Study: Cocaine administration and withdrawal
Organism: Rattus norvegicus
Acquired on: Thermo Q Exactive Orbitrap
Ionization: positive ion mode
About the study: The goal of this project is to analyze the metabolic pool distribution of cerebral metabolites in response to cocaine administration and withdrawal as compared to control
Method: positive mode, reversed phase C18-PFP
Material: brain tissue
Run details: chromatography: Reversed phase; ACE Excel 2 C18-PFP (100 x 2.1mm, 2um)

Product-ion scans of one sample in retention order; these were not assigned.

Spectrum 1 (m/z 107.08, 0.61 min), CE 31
60.24 = 19
75.46 = 17
79.10 = 244
87.07 = 16
88.27 = 155
89.11 = 999
91.26 = 15
107.07 = 91

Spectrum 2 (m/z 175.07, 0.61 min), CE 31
60.20 = 493
70.08 = 67
72.20 = 21
112.17 = 46
113.32 = 14
114.15 = 36
115.04 = 19
116.11 = 498
130.11 = 382
140.17 = 29
157.13 = 786
158.14 = 999
159.16 = 10

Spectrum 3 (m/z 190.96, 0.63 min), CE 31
122.95 = 999

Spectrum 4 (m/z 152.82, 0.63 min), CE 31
85.20 = 55
108.21 = 185
109.23 = 43
111.16 = 44
124.24 = 290
124.95 = 35
131.21 = 202
134.33 = 105
135.20 = 999
135.92 = 139

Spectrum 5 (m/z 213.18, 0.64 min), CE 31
195.16 = 188
196.04 = 999

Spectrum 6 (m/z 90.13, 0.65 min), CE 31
72.08 = 999

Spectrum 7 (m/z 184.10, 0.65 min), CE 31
60.22 = 126
71.07 = 24
86.15 = 999
87.25 = 49
104.19 = 11
125.07 = 246
166.09 = 42

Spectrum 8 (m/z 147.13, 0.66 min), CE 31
101.11 = 14
130.06 = 999

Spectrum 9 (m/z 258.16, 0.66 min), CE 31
104.15 = 999

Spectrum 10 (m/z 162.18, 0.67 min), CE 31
60.16 = 999
61.22 = 31
85.14 = 53
102.23 = 318
103.16 = 900
104.17 = 17

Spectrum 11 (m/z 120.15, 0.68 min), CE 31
74.14 = 965
102.07 = 999

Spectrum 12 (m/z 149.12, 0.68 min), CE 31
84.17 = 11
102.09 = 170
103.17 = 21
130.05 = 999
131.10 = 120
132.15 = 11
